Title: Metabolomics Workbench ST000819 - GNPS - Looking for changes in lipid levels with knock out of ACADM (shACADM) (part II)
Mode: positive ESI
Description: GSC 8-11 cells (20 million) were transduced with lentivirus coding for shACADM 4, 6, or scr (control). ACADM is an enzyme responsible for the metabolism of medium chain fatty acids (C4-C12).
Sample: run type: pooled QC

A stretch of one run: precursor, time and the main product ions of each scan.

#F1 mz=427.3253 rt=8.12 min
n  m/e  RA
1  427.326  999
2  418.321  192
3  162.946  124
4  264.267  111
5  295.202  32
6  406.340  22
7  397.786  15
8  222.025  14
9  222.012  11
10  184.075  10
11  184.088  10
12  269.223  8

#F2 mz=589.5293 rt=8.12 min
n  m/e  RA
1  589.532  999
2  59.063  202

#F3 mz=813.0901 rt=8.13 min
n  m/e  RA
1  184.077  999
2  813.082  422
3  809.598  351
4  810.611  211
5  778.609  206
6  809.665  158
7  788.652  156
8  813.099  53
9  125.000  41

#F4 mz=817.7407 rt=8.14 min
n  m/e  RA
1  184.074  999
2  185.077  438
3  186.078  171
4  799.694  114
5  815.085  49

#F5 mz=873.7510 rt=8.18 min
n  m/e  RA
1  815.698  999
2  873.738  401
3  184.074  131

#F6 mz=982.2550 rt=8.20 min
n  m/e  RA
1  982.253  999
2  371.101  165
3  355.070  120
4  445.117  119
5  429.088  77
6  341.017  41
7  281.050  33
8  519.143  25
9  297.082  16
10  503.104  15
11  266.997  12
12  223.065  10

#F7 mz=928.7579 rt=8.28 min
n  m/e  RA
1  928.748  999
2  893.719  238
3  613.484  110
4  875.702  87
5  599.500  58
6  611.468  57
7  769.596  40
8  601.519  36
9  577.513  24
10  575.501  21
11  637.476  18
12  531.403  15
13  615.492  15
14  793.637  15
15  779.598  15
16  869.632  14
17  870.701  14
18  771.610  14

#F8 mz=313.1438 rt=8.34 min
n  m/e  RA
1  149.023  999
2  91.055  841
3  313.142  734
4  205.086  474
5  296.227  303
6  296.184  166
7  295.229  127
8  59.063  104
9  278.212  96
10  260.213  62
11  159.127  57
12  212.133  47
13  295.184  44
14  167.135  41

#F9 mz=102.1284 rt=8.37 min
n  m/e  RA
1  102.128  999
2  60.048  792
3  58.069  200
4  60.084  200
5  74.099  157
6  72.083  50

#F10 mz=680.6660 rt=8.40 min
n  m/e  RA
1  680.662  999
2  59.064  167
3  663.451  115
4  381.299  91
5  383.315  74
6  604.600  50
7  463.377  40
8  369.353  39
9  607.389  34
10  575.503  30
11  407.316  25
12  519.439  24
13  409.331  23
14  663.567  23
15  435.345  21
16  603.533  20
17  551.330  20
18  547.478  19

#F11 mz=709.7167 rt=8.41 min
n  m/e  RA
1  709.714  999
2  88.113  279
3  604.603  175
4  622.610  76
5  264.269  35
6  586.592  16

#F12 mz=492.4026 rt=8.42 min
n  m/e  RA
1  102.129  999
2  492.404  681
3  475.300  479
4  363.174  340
5  419.230  111
6  307.105  99
7  251.046  71
8  88.114  56
9  369.012  44
10  175.107  42

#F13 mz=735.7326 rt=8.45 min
n  m/e  RA
1  735.731  999
2  88.113  228
3  630.616  145
4  648.630  67
5  612.606  24
6  264.266  16

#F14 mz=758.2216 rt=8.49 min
n  m/e  RA
1  758.219  999
2  281.051  148
3  503.106  124
4  429.088  88
5  341.017  68
6  355.069  50
7  415.034  48
8  221.083  32
9  147.065  15
10  207.032  11
11  326.963  11
12  295.099  9
13  184.071  7
14  266.996  6

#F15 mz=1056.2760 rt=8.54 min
n  m/e  RA
1  1056.273  999
2  371.101  160
3  445.119  105
4  355.070  101
5  429.087  71
6  341.015  29
7  281.050  26
8  519.135  24
9  503.104  13
10  267.001  9
11  297.082  8
12  223.061  8

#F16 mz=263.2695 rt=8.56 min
n  m/e  RA
1  132.138  999
2  263.270  301
3  86.098  138
4  143.056  82
5  203.111  46

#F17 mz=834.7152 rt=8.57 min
n  m/e  RA
1  799.678  999
2  834.709  544
3  521.455  281
4  599.504  91
5  781.664  83
6  543.439  69
7  571.469  67
8  261.220  66
9  517.425  58
10  573.491  44

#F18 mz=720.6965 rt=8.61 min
n  m/e  RA
1  720.696  999
2  369.351  534
3  703.565  229
4  579.531  193
5  619.619  83
6  335.223  69
7  59.064  69
8  703.688  68
9  381.315  54
10  317.211  53
11  644.628  52
12  685.555  51
13  370.355  37
14  423.355  27
15  703.632  25
16  88.114  24

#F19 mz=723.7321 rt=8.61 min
n  m/e  RA
1  723.730  999
2  370.355  321
3  88.114  319
4  618.616  227
5  369.351  223
6  636.627  88
7  688.570  42
8  264.266  35
9  706.580  22
10  320.232  16
11  319.229  16
12  301.214  15
13  670.559  14
14  600.607  14

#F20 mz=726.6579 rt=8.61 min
n  m/e  RA
1  88.113  999
2  369.350  193
3  370.353  91
4  371.361  56
5  691.635  52
6  357.191  42
7  59.065  42
8  621.624  41

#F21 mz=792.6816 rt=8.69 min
n  m/e  RA
1  792.681  999
2  88.113  140
3  493.381  12
4  306.276  12
5  605.560  12
6  308.291  11
7  387.288  10
8  364.145  10
9  661.541  10
10  184.073  9
11  310.307  6

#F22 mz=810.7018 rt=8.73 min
n  m/e  RA
1  810.701  999
2  184.072  294
3  132.138  191
4  521.454  109
5  495.434  71
6  575.500  51
7  523.471  37
8  793.684  36
9  537.433  35
10  793.565  31
11  493.425  28
12  775.696  24
13  549.484  23
14  551.499  22
15  519.448  22
16  775.660  22
17  564.471  19
18  750.636  19

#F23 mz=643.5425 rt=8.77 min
n  m/e  RA
1  608.568  999
2  342.308  191
3  341.304  160
4  369.349  107

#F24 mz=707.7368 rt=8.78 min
n  m/e  RA
1  707.736  999
2  88.114  260
3  524.472  92
4  644.630  87
5  672.598  63
6  620.625  53
7  369.351  52
8  620.642  43
9  608.621  42
10  690.738  32
11  690.710  32
12  433.326  31
13  620.597  30
14  523.465  28
15  647.533  25
16  626.638  24
17  59.063  22
18  59.070  20

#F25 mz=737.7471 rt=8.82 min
n  m/e  RA
1  737.746  999
2  88.114  452
3  632.633  340
4  650.642  148
5  264.269  55
6  614.619  25

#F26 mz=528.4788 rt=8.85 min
n  m/e  RA
1  528.474  999
2  165.090  226
3  100.113  101
4  429.369  70
5  247.170  16

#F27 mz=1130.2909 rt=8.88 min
n  m/e  RA
1  1130.289  999
2  371.100  150
3  445.118  101
4  355.068  93
5  429.088  65
6  341.017  28
7  519.134  23
8  281.051  22
9  503.106  17
10  297.080  8
11  266.996  7

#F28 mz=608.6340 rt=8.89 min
n  m/e  RA
1  608.630  999
2  590.624  226
3  268.299  180
4  340.357  72
5  591.607  53
6  286.307  38
7  88.113  18
8  591.578  17

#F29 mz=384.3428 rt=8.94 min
n  m/e  RA
1  384.340  999
2  88.113  327
3  367.278  99
4  102.130  65
5  193.087  64
6  367.334  51
7  367.357  39
8  367.257  35
9  297.234  35
10  255.129  32
11  143.108  28
12  325.283  24
13  349.309  19
14  137.139  16
15  227.115  15
16  69.072  14

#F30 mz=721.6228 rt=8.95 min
n  m/e  RA
1  721.620  999
2  88.114  143
3  59.064  104
4  634.649  63
5  370.355  43
6  369.352  36
7  397.274  20
8  616.636  14
9  686.622  12
10  580.545  7
11  658.657  7
12  686.553  7
13  719.321  6
